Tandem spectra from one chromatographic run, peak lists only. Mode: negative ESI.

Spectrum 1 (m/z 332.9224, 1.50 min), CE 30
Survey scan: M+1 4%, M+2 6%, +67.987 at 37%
Mass,Relative
112.984,100.00
113.988,1.49
128.034,1.68
180.973,1.88
196.057,1.12

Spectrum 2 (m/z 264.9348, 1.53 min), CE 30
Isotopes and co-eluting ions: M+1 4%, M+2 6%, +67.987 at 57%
Mass,Relative
102.055,2.78
112.984,100.00
113.988,1.13
128.958,1.13

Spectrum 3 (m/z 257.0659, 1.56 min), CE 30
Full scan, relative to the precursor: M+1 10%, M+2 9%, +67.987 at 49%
Mass,Relative
89.023,1.69
104.952,2.51
124.006,1.64
131.081,100.00
132.085,2.96
143.082,1.51
156.077,8.78
173.104,96.83
174.107,3.39
189.002,5.74
220.992,3.73

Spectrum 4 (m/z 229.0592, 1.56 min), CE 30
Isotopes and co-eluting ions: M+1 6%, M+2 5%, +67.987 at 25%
Mass,Relative
103.038,1.62
127.050,1.08
145.061,8.53
145.097,100.00
146.100,4.12
160.060,1.49
161.092,1.31

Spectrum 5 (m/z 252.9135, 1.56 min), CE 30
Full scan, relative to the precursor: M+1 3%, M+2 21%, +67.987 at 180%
Mass,Relative
84.989,6.64
87.911,3.24
90.971,3.16
102.108,2.81
103.038,11.72
112.984,100.00
124.006,14.49
128.958,50.54
139.983,4.98
167.020,27.56
168.027,24.49
169.985,3.75

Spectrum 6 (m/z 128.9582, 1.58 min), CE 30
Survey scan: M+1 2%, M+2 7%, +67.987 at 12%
Mass,Relative
85.028,1.08
88.039,100.00

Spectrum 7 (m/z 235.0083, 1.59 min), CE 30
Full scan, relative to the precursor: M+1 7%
Mass,Relative
88.039,1.55
112.984,1.61
116.034,36.38
124.014,3.39
152.043,1.92
167.020,100.00
168.023,2.27

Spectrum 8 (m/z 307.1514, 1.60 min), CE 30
Mass,Relative
71.012,3.96
88.039,4.35
101.023,7.45
113.023,4.20
115.019,6.29
145.061,3.79
145.097,92.92
146.100,2.82
154.061,100.00
155.065,4.30
157.030,5.68
175.041,6.66
176.044,4.23
187.042,5.03
187.108,3.18
217.052,3.78
217.118,7.87
247.063,9.40

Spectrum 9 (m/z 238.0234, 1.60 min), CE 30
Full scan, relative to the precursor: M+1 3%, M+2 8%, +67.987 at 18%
Mass,Relative
71.012,1.61
89.023,9.43
93.044,1.63
116.034,1.18
137.035,3.05
154.061,100.00
155.065,4.14

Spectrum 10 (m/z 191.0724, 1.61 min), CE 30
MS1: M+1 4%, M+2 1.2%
Mass,Relative
57.033,0.81
71.012,1.54
74.023,0.94
85.028,0.75
87.007,0.94
89.022,1.44
101.040,3.97
111.007,2.01
115.919,2.97
116.039,3.98
117.035,39.09
118.038,0.91
124.006,10.14
129.018,1.95
173.062,0.85
176.011,16.88
177.014,0.81
191.073,100.00

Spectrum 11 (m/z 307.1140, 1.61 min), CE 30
Mass,Relative
71.012,6.85
85.028,3.33
89.022,3.43
101.023,13.16
113.023,9.64
115.019,22.92
131.033,3.69
145.061,5.93
145.097,100.00
154.061,55.18
157.030,12.12
174.044,4.28
175.041,32.64
187.041,11.02
187.108,7.03
217.052,11.16
217.119,8.97
247.063,40.28

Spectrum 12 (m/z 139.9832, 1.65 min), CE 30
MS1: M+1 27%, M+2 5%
Mass,Relative
68.012,3.34
69.033,4.81
70.028,4.93
76.021,5.55
78.957,81.64
95.012,2.28
95.023,2.49
95.060,33.91
95.933,65.72
96.008,4.70
96.044,20.51
96.941,4.63
97.003,2.44
98.023,14.51
111.007,5.62
112.039,3.85
121.039,15.71
139.983,100.00

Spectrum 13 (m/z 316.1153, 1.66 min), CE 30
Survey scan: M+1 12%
Mass,Relative
101.023,3.72
154.061,100.00
155.065,2.77
226.082,3.94

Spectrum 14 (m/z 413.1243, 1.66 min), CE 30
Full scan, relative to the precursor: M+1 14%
Mass,Relative
84.044,1.96
89.023,1.14
112.039,1.42
114.055,7.17
148.042,5.03
169.095,1.07
192.033,100.00
193.036,1.69
245.740,1.01
336.829,1.21

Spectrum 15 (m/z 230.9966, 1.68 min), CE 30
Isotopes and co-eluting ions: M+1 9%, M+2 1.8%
Mass,Relative
79.956,1.21
80.964,2.91
95.951,4.72
107.049,5.18
130.050,1.03
142.049,1.06
145.013,5.77
145.097,1.19
151.039,100.00
152.042,4.45
172.024,20.25
175.108,5.22
187.006,3.90
188.038,3.63
230.997,55.32

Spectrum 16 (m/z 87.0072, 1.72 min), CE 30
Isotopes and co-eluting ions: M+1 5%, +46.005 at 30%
Mass,Relative
50.924,1.61
59.012,9.66
59.983,2.04
87.007,100.00

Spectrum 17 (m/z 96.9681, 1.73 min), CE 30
Mass,Relative
78.957,100.00
96.968,23.33

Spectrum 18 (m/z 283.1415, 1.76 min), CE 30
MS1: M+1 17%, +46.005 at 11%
Mass,Relative
71.012,2.27
88.986,4.74
89.023,2.98
98.023,2.75
104.034,11.30
107.060,4.68
115.050,2.39
132.055,2.92
134.026,2.96
134.071,33.37
154.061,22.23
155.064,2.83
167.094,3.00
178.061,100.00
179.065,3.03
185.197,2.61
199.951,2.58
253.094,19.80

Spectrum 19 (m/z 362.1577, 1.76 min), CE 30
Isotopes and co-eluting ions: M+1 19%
Mass,Relative
54.070,1.28
71.091,1.53
112.039,100.00
113.042,3.54
115.049,1.68
139.050,35.55
168.077,1.70
195.955,1.60

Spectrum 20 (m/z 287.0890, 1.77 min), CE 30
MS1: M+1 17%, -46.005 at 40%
Mass,Relative
112.039,100.00
113.042,1.93
124.006,9.17
139.050,41.14
156.838,1.01
241.083,3.80
253.084,4.80
257.157,1.47
269.156,1.71
271.058,1.10

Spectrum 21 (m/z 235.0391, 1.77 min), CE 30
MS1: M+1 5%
Mass,Relative
72.992,4.78
78.883,3.51
138.160,4.48
168.077,6.81
235.039,100.00

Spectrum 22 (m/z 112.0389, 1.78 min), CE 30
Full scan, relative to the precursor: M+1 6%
Mass,Relative
55.017,1.44
57.033,2.28
66.033,40.06
67.028,1.16
68.994,100.00
69.033,7.50
84.989,1.78
85.028,8.34
112.039,79.98

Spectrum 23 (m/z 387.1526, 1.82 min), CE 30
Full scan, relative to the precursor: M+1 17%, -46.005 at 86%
Mass,Relative
89.023,32.91
168.077,38.21
239.114,100.00
279.919,19.40

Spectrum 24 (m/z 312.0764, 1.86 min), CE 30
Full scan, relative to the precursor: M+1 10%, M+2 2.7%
Mass,Relative
74.939,1.89
132.011,100.00
134.046,46.17
287.117,2.21

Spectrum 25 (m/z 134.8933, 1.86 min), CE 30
Mass,Relative
65.013,1.86
75.007,4.95
92.024,79.92
92.049,1.90
93.027,1.54
107.035,1.89
134.893,100.00

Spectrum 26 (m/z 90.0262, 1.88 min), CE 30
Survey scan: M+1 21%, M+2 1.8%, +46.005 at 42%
Mass,Relative
59.012,16.24
71.012,30.50
87.007,21.29
90.026,100.00

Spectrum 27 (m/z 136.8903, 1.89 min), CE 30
Mass,Relative
66.033,0.97
67.028,0.98
92.024,1.54
92.049,4.48
93.033,84.57
93.044,15.34
94.028,6.60
94.036,0.95
95.023,0.93
99.924,1.07
108.044,3.03
109.038,1.16
136.890,100.00

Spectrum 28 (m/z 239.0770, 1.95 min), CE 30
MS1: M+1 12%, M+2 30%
Mass,Relative
58.028,9.38
120.011,17.03
122.031,10.07
159.028,46.36
166.097,33.98
168.077,100.00

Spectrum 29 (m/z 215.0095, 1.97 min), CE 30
Mass,Relative
59.012,1.35
129.018,4.77
165.899,1.24
171.113,2.57
215.009,100.00

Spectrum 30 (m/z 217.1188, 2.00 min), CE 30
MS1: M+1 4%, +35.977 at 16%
Mass,Relative
59.012,4.90
69.890,1.41
74.023,7.67
88.039,22.03
99.924,1.61
115.919,1.97
116.927,2.41
145.097,5.94
146.081,11.30
155.106,1.65
157.086,14.58
160.997,1.59
173.092,2.86
217.119,100.00

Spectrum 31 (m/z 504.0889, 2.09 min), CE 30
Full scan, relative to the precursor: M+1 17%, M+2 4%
Mass,Relative
78.958,93.16
96.968,40.11
102.001,9.75
193.985,3.07
275.108,7.45
280.061,4.42
291.085,7.93
309.095,28.25
310.098,1.03
355.074,9.44
357.090,27.54
371.052,2.37
389.062,100.00
389.114,1.13
390.065,7.04
476.095,3.45
504.087,7.45

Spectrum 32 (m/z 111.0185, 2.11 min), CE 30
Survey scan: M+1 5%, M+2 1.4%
Mass,Relative
111.019,100.00

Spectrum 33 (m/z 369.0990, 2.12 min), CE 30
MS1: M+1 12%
Mass,Relative
86.023,2.47
96.044,1.57
124.006,4.89
134.046,100.00
135.051,2.53
151.025,5.54
218.104,1.12

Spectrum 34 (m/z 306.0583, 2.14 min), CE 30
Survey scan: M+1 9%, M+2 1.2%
Mass,Relative
61.987,100.00
130.086,2.59

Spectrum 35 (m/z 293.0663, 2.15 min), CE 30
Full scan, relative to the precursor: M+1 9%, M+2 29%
Mass,Relative
50.979,1.57
82.965,1.62
101.023,2.08
125.046,100.00
126.049,2.61
131.070,7.26
257.089,13.56

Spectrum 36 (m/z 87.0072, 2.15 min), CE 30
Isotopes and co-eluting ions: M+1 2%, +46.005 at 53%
Mass,Relative
54.367,1.98
59.012,4.58
60.400,1.99
87.007,100.00

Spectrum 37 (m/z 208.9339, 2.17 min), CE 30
Mass,Relative
59.012,76.37
107.048,62.06
124.039,64.79
154.946,67.04
165.065,100.00
172.957,89.84

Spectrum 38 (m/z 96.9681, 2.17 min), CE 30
Mass,Relative
78.957,100.00
96.968,25.98

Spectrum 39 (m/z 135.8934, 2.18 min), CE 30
Mass,Relative
65.013,3.74
66.008,1.33
92.024,100.00
92.049,4.21
93.027,9.14
93.033,15.35
99.924,1.81
108.044,1.79
135.893,25.86

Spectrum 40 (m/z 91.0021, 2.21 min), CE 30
Mass,Relative
70.001,100.00
72.105,95.86

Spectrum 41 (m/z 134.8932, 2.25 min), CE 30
Mass,Relative
65.013,1.66
75.007,1.73
92.024,76.91
93.027,1.34
99.924,2.00
107.035,1.49
134.893,100.00

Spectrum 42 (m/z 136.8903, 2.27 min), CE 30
Mass,Relative
66.033,0.95
92.024,2.32
92.049,4.16
93.033,61.23
93.044,9.42
94.028,5.32
94.036,0.94
108.044,2.66
109.039,0.87
123.031,1.40
136.890,100.00

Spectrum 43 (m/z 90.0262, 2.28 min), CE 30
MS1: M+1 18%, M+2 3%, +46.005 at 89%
Mass,Relative
59.012,20.28
60.991,5.89
71.012,27.64
87.007,20.89
90.026,100.00

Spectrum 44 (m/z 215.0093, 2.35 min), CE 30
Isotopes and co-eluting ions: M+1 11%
Mass,Relative
59.012,1.79
61.986,1.22
68.942,1.04
127.072,1.28
215.009,100.00

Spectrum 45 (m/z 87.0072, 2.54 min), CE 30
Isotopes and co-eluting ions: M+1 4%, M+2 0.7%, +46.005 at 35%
Mass,Relative
50.361,1.98
51.347,2.09
54.416,2.26
59.012,5.40
68.113,2.36
87.007,100.00

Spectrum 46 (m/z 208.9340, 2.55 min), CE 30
Mass,Relative
66.033,89.38
103.991,79.72
124.039,100.00

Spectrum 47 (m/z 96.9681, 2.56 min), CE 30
Mass,Relative
78.957,100.00
96.968,21.09

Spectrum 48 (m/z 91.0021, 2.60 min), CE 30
Mass,Relative
52.214,80.04
59.952,90.96
61.247,87.10
67.559,87.54
69.711,88.75
73.476,100.00
78.763,99.78

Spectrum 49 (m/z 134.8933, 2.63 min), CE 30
Mass,Relative
65.013,1.73
75.007,1.52
92.024,71.54
134.893,100.00

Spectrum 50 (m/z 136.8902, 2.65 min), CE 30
Mass,Relative
92.024,1.76
92.049,3.92
93.033,63.87
93.044,10.73
94.028,4.87
108.044,3.25
123.031,3.27
136.890,100.00

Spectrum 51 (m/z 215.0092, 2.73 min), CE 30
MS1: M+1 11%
Mass,Relative
98.065,1.38
115.919,1.58
139.939,1.30
177.902,1.69
177.988,1.40
179.035,1.30
215.009,100.00

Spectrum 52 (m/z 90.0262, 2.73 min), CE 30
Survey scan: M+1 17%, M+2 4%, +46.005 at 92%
Mass,Relative
59.012,25.17
60.992,10.42
71.012,33.19
87.007,23.52
90.026,100.00

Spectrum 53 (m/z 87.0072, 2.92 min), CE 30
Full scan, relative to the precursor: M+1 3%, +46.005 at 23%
Mass,Relative
59.012,9.91
59.983,2.72
87.007,100.00

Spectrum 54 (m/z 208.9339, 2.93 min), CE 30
Mass,Relative
61.915,55.26
73.093,57.37
105.944,74.43
111.018,64.12
163.061,100.00

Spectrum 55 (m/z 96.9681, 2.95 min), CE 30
Mass,Relative
78.957,100.00
96.968,22.67

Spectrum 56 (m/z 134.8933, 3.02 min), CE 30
Mass,Relative
65.013,2.64
92.024,91.03
99.924,2.09
134.893,100.00

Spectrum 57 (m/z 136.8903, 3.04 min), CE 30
Mass,Relative
92.049,4.60
92.054,0.92
93.033,84.03
93.044,10.61
94.028,5.44
95.023,1.38
99.924,1.09
108.044,1.60
109.039,1.27
136.890,100.00

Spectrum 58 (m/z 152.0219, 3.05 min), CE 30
Mass,Relative
108.019,100.00
108.044,3.19
109.022,13.88
126.030,7.07

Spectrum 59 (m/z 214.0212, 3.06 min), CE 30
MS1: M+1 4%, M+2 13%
Mass,Relative
61.987,100.00
151.025,62.06
169.012,4.29
177.902,5.97

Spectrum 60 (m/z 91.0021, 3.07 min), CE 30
Mass,Relative
52.957,100.00

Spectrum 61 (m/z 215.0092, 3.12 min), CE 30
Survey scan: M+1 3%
Mass,Relative
59.995,1.18
61.987,11.41
130.086,2.53
144.010,1.45
151.025,8.39
215.009,100.00

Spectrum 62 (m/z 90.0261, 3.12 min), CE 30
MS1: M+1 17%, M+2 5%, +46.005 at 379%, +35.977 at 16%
Mass,Relative
59.012,18.00
60.991,12.27
71.012,30.42
87.007,20.32
90.026,100.00

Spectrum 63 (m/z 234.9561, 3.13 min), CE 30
Mass,Relative
61.986,4.18
82.953,12.01
99.924,6.61
125.927,4.97
133.014,10.99
134.022,20.18
151.025,7.93
157.917,1.98
191.950,1.38
207.945,4.39
234.956,100.00

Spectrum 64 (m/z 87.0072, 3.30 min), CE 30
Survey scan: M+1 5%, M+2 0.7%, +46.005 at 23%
Mass,Relative
55.070,2.65
59.012,10.94
73.920,2.79
87.007,100.00

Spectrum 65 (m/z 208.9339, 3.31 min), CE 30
Mass,Relative
59.012,72.31
66.033,100.00
97.024,67.82
158.126,83.25
163.059,69.14
170.210,86.23

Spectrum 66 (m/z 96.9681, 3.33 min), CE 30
Mass,Relative
78.957,100.00
96.968,21.18

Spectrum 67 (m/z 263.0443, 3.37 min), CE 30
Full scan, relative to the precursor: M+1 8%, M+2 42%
Mass,Relative
56.052,14.53
68.017,15.83
79.955,17.40
111.018,15.78
130.086,66.11
137.899,16.22
165.055,100.00

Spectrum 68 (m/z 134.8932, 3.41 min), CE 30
Mass,Relative
65.013,1.64
92.024,74.07
107.035,1.58
134.893,100.00

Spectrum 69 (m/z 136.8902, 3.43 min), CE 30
Mass,Relative
66.033,0.98
85.940,0.86
92.023,1.01
92.049,6.06
93.033,84.81
93.044,15.00
94.028,6.06
94.036,0.99
99.924,1.00
108.044,4.52
109.028,0.86
109.039,1.09
136.890,100.00

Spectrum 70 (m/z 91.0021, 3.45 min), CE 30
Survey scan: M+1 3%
Mass,Relative
58.936,86.18
65.971,95.65
70.060,100.00
78.110,95.09

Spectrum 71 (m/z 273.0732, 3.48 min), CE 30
Mass,Relative
89.023,3.19
116.927,100.00
117.927,8.78
158.977,1.91
177.902,7.93
184.061,3.18
227.067,5.19
254.871,5.19
255.875,1.17

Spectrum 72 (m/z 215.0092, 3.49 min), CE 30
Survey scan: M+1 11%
Mass,Relative
55.049,1.14
79.899,1.44
177.901,2.94
215.009,100.00

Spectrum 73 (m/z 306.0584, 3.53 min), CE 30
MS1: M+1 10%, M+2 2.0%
Mass,Relative
61.987,100.00
84.596,1.65
92.673,1.88
122.366,1.64
242.389,1.70
253.192,1.79
267.075,2.16

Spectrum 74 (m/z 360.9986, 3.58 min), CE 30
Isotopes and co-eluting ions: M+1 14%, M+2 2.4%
Mass,Relative
50.029,1.47
99.924,2.31
116.927,100.00
117.927,3.74
243.188,2.23
337.398,1.90

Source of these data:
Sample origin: Mus musculus
MS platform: Thermo Q Exactive Orbitrap
Study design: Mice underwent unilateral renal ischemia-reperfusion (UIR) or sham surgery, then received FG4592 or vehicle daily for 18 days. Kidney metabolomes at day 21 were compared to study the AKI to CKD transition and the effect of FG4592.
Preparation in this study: 20 mg kidney homogenized in cold methanol with 2-chlorophenylalanine, filtered; HSS T3 reversed-phase UPLC, Q Exactive Orbitrap, positive and negative modes.
Method: negative mode
Time: day 21 after surgery
Treatment: unilateral ischemia-reperfusion (UIR)
Strain: C57BL/6
Material: kidney
Dataset: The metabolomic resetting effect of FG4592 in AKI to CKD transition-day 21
